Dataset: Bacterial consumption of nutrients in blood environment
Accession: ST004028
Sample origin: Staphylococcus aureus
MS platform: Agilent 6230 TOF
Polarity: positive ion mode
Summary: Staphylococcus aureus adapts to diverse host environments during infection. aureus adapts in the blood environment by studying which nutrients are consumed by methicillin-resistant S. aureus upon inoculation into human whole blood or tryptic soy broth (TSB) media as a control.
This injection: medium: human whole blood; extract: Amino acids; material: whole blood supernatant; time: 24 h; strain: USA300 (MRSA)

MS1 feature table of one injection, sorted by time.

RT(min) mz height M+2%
20.12 189.061 6.6e3 -
20.14 305.119 1.2e4 -
20.14 316.977 7.0e3 -
20.14 264.106 6.4e3 -
20.15 213.109 1.6e4 -
20.15 233.079 1.2e4 -
20.15 273.086 9.4e3 -
20.15 192.085 9.0e3 -
20.17 144.119 1.6e4 -
20.17 112.553 1.2e4 -
20.17 199.127 9.7e3 -
20.17 209.184 7.0e3 -
20.17 412.968 6.2e3 -
20.19 171.089 1.8e4 -
20.19 235.107 1.2e4 -
20.19 254.115 9.1e3 -
20.19 154.075 6.9e3 -
20.19 104.059 6.6e3 -
20.19 69.983 6.2e3 -
20.20 224.105 6.9e3 -
20.22 200.050 1.1e4 -
20.22 319.139 9.0e3 -
20.22 323.160 8.2e3 -
20.22 277.175 6.6e3 -
20.24 293.132 2.0e4 -
20.24 203.064 1.6e4 -
20.25 127.047 3.0e4 -
20.25 273.079 9.3e3 -
20.27 327.141 9.9e3 -
20.27 294.011 7.1e3 -
20.29 295.206 1.9e4 -
20.29 279.118 1.3e4 -
20.30 321.028 6.9e3 -
20.32 229.117 2.1e4 -
20.32 278.205 1.8e4 -
20.32 280.161 9.7e3 -
20.32 313.998 9.4e3 -
20.32 176.139 6.9e3 -
20.32 325.156 6.7e3 -
20.34 249.105 1.8e4 -
20.34 322.185 1.7e4 -
20.34 203.060 1.7e4 -
20.34 192.081 1.0e4 -
20.34 219.125 7.1e3 -
20.34 218.149 6.7e3 -
20.35 233.079 1.3e4 -
20.35 337.052 9.8e3 -
20.39 127.069 2.8e4 -
20.39 278.214 1.8e4 -
20.39 290.123 6.3e3 -
20.40 240.125 9.4e3 -
20.40 277.115 8.7e3 -
20.40 165.008 6.6e3 -
20.40 362.977 6.5e3 -
20.42 171.088 1.6e4 -
20.42 172.030 1.3e4 -
20.42 147.001 6.4e3 -
20.44 236.119 1.0e4 -
20.44 108.106 8.8e3 -
20.44 189.064 7.1e3 -
20.45 127.032 3.2e4 -
20.47 327.075 1.1e4 -
20.47 158.009 7.8e3 -
20.47 224.107 7.3e3 -
20.47 209.184 7.1e3 -
20.47 147.004 6.3e3 -
20.49 305.115 1.1e4 -
20.49 250.177 6.7e3 -
20.50 223.104 1.8e4 -
20.50 327.144 1.1e4 -
20.50 179.541 9.1e3 -
20.50 352.954 7.5e3 -
20.50 159.077 7.0e3 -
20.52 170.078 1.3e4 -
20.54 293.134 2.1e4 -
20.54 306.133 6.3e3 -
20.55 228.098 2.5e4 -
20.55 233.082 1.3e4 -
20.55 337.056 1.0e4 -
20.55 323.158 8.6e3 -
20.57 278.214 1.7e4 -
20.57 281.137 1.1e4 -
20.57 219.057 9.0e3 -
20.57 381.212 7.6e3 -
20.57 67.522 6.4e3 -
20.59 98.095 6.7e3 -
20.60 182.106 2.7e4 -
20.62 301.111 6.3e3 -
20.64 307.127 1.3e4 -
20.64 254.119 8.9e3 -
20.64 212.104 8.0e3 -
20.64 146.575 7.0e3 -
20.65 246.065 1.9e4 -
20.65 104.105 1.3e4 -
20.65 279.121 1.3e4 -
20.65 316.977 8.5e3 -
20.67 270.112 1.3e4 -
20.69 321.029 7.0e3 -
20.69 520.339 6.3e3 -
20.69 377.178 6.2e3 -
20.70 199.086 9.2e3 -
20.72 272.100 8.9e3 -
20.74 235.110 1.2e4 -
20.75 337.058 9.9e3 -
20.77 309.141 1.3e4 -
20.77 276.088 7.5e3 -
20.79 234.113 1.2e4 -
20.79 209.184 7.2e3 -
20.80 280.157 1.0e4 -
20.80 189.062 6.5e3 -
20.82 84.995 1.1e4 -
20.82 345.015 7.1e3 -
20.84 127.046 3.1e4 -
20.84 104.099 1.3e4 -
20.84 256.115 6.5e3 -
20.84 299.088 6.3e3 -
20.85 281.132 1.1e4 -
20.85 159.078 6.9e3 -
20.85 147.003 6.3e3 -
20.87 127.031 3.1e4 -
20.87 127.069 2.9e4 -
20.89 252.992 6.7e3 -
20.89 362.983 6.2e3 -
20.90 241.096 3.3e4 -
20.90 200.051 1.2e4 -
20.90 294.013 7.4e3 -
20.90 520.343 7.3e3 -
20.90 783.496 6.4e3 -
20.92 133.559 7.4e3 -
20.94 76.037 1.6e4 -
20.94 280.161 9.1e3 -
20.94 321.027 7.3e3 -
20.95 293.136 2.1e4 -
20.95 276.093 8.0e3 -
20.95 490.225 6.4e3 -
20.97 127.031 3.1e4 -
20.97 313.160 1.0e4 -
20.97 273.086 9.8e3 -
20.97 254.115 9.1e3 -
20.97 150.572 7.5e3 -
20.97 352.958 7.2e3 -
20.99 322.185 1.8e4 -
20.99 270.116 1.4e4 -
20.99 302.971 8.2e3 -
20.99 266.108 6.8e3 -
21.00 305.118 1.2e4 -
21.00 246.124 1.2e4 -
21.00 281.134 1.1e4 -
21.00 204.125 9.0e3 -
21.02 233.078 1.4e4 -
21.02 170.077 1.3e4 -
21.02 236.113 9.6e3 -
21.05 312.152 9.6e3 -
21.05 216.085 7.3e3 -
21.05 276.214 6.3e3 -
21.07 327.075 1.0e4 -
21.07 266.112 7.6e3 -
21.07 256.118 6.9e3 -
21.09 270.113 1.4e4 -
21.09 263.179 6.5e3 -
21.10 192.080 1.0e4 -
21.12 213.110 1.5e4 -
21.12 104.059 7.0e3 -
21.14 276.089 7.9e3 -
21.14 219.139 7.1e3 -
21.15 272.101 9.2e3 -
21.15 315.032 8.4e3 -
21.15 294.016 7.2e3 -
21.15 250.177 6.8e3 -
21.17 297.156 1.1e4 -
21.17 399.244 7.6e3 -
21.17 218.151 7.2e3 -
21.17 224.110 6.5e3 -
21.19 213.105 1.5e4 -
21.19 323.158 8.9e3 -
21.19 232.151 8.7e3 -
21.19 216.089 7.8e3 -
21.19 264.108 7.3e3 -
21.20 302.969 7.7e3 -
21.20 209.184 6.6e3 -
21.22 150.123 1.1e4 -
21.23 127.047 3.3e4 -
21.23 203.062 1.7e4 -
21.23 205.060 1.5e4 -
21.23 327.145 1.2e4 -
21.23 335.036 9.8e3 -
21.23 277.124 9.2e3 -
21.23 176.042 8.5e3 -
21.25 142.068 9.3e3 -
21.27 113.047 8.5e3 -
21.27 176.139 6.2e3 -
21.28 337.055 1.1e4 -
21.28 192.082 9.4e3 -
21.28 154.072 7.3e3 -
21.30 294.013 7.9e3 -
21.30 323.164 7.9e3 -
21.30 321.030 6.7e3 -
21.30 104.062 6.4e3 -
21.32 232.103 1.4e4 -
21.32 273.165 6.5e3 -
21.33 213.110 1.6e4 -
21.35 295.208 1.8e4 -
21.35 281.133 1.0e4 -
21.35 352.954 7.5e3 -
21.35 362.980 6.3e3 -
21.38 288.113 1.2e4 -
21.40 159.008 1.4e4 -
21.40 146.575 7.4e3 -
21.40 62.490 6.7e3 -
21.42 172.087 1.0e4 -
21.42 219.138 7.0e3 -
21.43 285.113 1.3e4 -
21.43 236.118 9.7e3 -
21.45 277.127 1.0e4 -
21.45 296.158 9.9e3 -
21.47 199.010 2.4e4 -
21.47 150.571 7.9e3 -
21.47 218.151 6.8e3 -
21.48 234.112 1.1e4 -
21.48 323.160 9.2e3 -
21.50 76.038 1.7e4 -
21.50 305.116 1.3e4 -
21.50 200.055 1.2e4 -
21.50 248.091 1.2e4 -
21.50 297.148 1.1e4 -
21.50 273.083 9.6e3 -
21.50 104.060 7.0e3 -
21.50 328.969 6.4e3 -
21.52 280.158 1.1e4 -
21.52 291.106 1.0e4 -
21.52 276.085 7.9e3 -
21.55 263.091 1.8e4 -
21.55 200.006 1.4e4 -
21.55 292.144 6.7e3 -
21.57 199.087 9.5e3 -
21.57 325.160 7.9e3 -
21.57 189.065 6.8e3 -
21.58 219.056 8.8e3 -
21.58 209.184 7.0e3 -
21.58 276.215 6.3e3 -
21.60 254.115 8.5e3 -
21.60 159.080 7.1e3 -
21.63 277.173 7.0e3 -
21.65 232.103 1.3e4 -
21.67 235.112 1.2e4 -
21.67 266.108 8.4e3 -
21.68 205.058 1.5e4 -
21.68 296.157 9.4e3 -
21.68 399.244 7.1e3 -
21.70 142.070 9.5e3 -
21.70 290.128 6.3e3 -
21.72 241.096 3.1e4 -
21.72 297.152 1.1e4 -
21.72 276.086 8.2e3 -
21.73 233.079 1.5e4 -
21.73 170.080 1.3e4 -
21.73 273.084 9.3e3 -
21.73 176.043 8.1e3 -
21.73 133.559 7.1e3 -
21.73 248.148 6.4e3 -
21.73 352.958 6.3e3 -
21.75 312.152 9.7e3 -
21.75 272.103 9.5e3 -
21.77 182.104 2.5e4 -
21.77 246.124 1.3e4 -
21.77 112.551 1.2e4 -
21.77 302.972 8.0e3 -
21.77 276.090 8.0e3 -
21.77 369.066 6.5e3 -
21.78 200.028 1.4e4 -
21.78 192.079 9.7e3 -
21.78 301.116 6.4e3 -
21.80 279.127 1.3e4 -
21.80 281.138 1.2e4 -
21.82 158.009 7.8e3 -
21.83 270.117 1.1e4 -
21.83 212.102 8.3e3 -
21.85 278.214 1.9e4 -
21.85 322.189 1.7e4 -
21.85 84.995 1.1e4 -
21.85 232.151 7.9e3 -
21.87 216.089 8.2e3 -
21.87 224.109 7.0e3 -
21.88 171.090 1.8e4 -
21.88 285.112 1.4e4 -
21.88 307.127 1.3e4 -
21.88 297.157 1.3e4 -
21.88 362.978 6.8e3 -
21.90 278.146 1.0e4 -
21.90 226.178 6.4e3 -
21.92 263.092 1.9e4 -
21.92 280.154 8.9e3 -
21.93 115.045 3.0e4 -
21.95 277.128 9.9e3 -
21.95 191.550 6.3e3 -
21.98 213.110 1.5e4 -
21.98 313.994 9.1e3 -
21.98 321.026 7.5e3 -
21.98 189.067 6.3e3 -
22.00 241.099 3.5e4 -
22.00 285.116 1.3e4 -
22.00 192.080 1.0e4 -
22.02 291.106 1.1e4 -
22.02 142.069 9.6e3 -
22.03 127.047 2.9e4 -
22.03 248.090 1.2e4 -
22.03 297.152 1.1e4 -
22.03 209.184 7.4e3 -
22.05 293.133 2.6e4 -
22.05 279.124 1.3e4 -
22.05 381.212 8.4e3 -
22.05 302.969 8.3e3 -
22.07 233.081 1.5e4 -
22.07 307.129 1.2e4 -
22.07 262.095 1.2e4 -
22.07 327.131 1.2e4 -
22.07 290.125 6.7e3 -
22.08 235.114 1.3e4 -
22.10 305.119 1.3e4 -
22.10 294.011 7.1e3 -
22.10 252.992 6.2e3 -
22.12 240.127 8.5e3 -
22.12 266.109 7.2e3 -
22.12 189.063 7.0e3 -
22.13 293.132 2.6e4 -
22.13 200.006 1.4e4 -
22.13 279.129 1.4e4 -
22.13 337.056 1.0e4 -
22.15 235.120 1.3e4 -
22.15 84.995 1.1e4 -
22.15 240.124 9.0e3 -
22.17 248.088 1.2e4 -
22.17 212.108 7.1e3 -
22.17 470.970 6.7e3 -
22.18 182.107 2.6e4 -
22.18 205.060 1.4e4 -
22.18 199.086 9.5e3 -
22.18 315.025 8.7e3 -
22.18 321.138 6.4e3 -
22.20 142.070 9.3e3 -
22.22 204.125 1.0e4 -
22.22 236.121 9.6e3 -
22.23 127.032 3.3e4 -
22.23 241.098 3.2e4 -
22.23 192.080 9.8e3 -
22.25 278.214 1.7e4 -
22.25 278.146 9.7e3 -
22.25 302.972 6.8e3 -
22.25 204.029 6.2e3 -
22.27 224.107 8.1e3 -
22.28 112.555 1.1e4 -
22.28 328.971 7.1e3 -
22.30 219.138 7.2e3 -
22.30 154.074 6.7e3 -
22.32 223.102 1.9e4 -
22.32 216.090 8.4e3 -
22.33 309.142 1.5e4 -
22.35 323.161 8.7e3 -
22.35 250.176 6.2e3 -
22.37 315.024 8.4e3 -
22.37 520.342 7.0e3 -
22.40 307.130 1.2e4 -
22.40 142.071 1.1e4 -
22.40 219.128 6.9e3 -
22.40 115.551 6.4e3 -
22.42 270.117 1.2e4 -
22.42 297.154 1.1e4 -
22.42 302.975 7.3e3 -
22.43 228.097 2.4e4 -
22.43 262.099 1.4e4 -
22.43 323.156 8.9e3 -
22.43 165.008 7.3e3 -
22.43 276.992 6.2e3 -
22.45 108.106 9.3e3 -
22.45 216.086 8.1e3 -
22.45 209.184 7.6e3 -
22.45 218.148 7.3e3 -
22.45 292.145 6.8e3 -
22.47 278.214 1.7e4 -
22.47 192.079 1.0e4 -
22.47 315.024 8.5e3 -
22.47 263.183 7.2e3 -
22.48 293.133 2.7e4 -
22.48 277.128 1.0e4 -
22.48 254.118 9.0e3 -
22.48 266.110 7.6e3 -
22.50 115.081 1.4e4 -
22.52 328.969 6.9e3 -
22.52 256.122 6.3e3 -
22.52 308.147 6.3e3 -
22.53 233.083 1.5e4 -
22.53 200.006 1.3e4 -
22.53 232.103 1.3e4 -
22.53 327.144 1.3e4 -
22.53 291.102 1.1e4 -
22.53 268.126 9.5e3 -
22.53 240.123 8.7e3 -
22.55 254.114 8.7e3 -
22.55 351.173 6.6e3 -
22.57 294.014 6.6e3 -
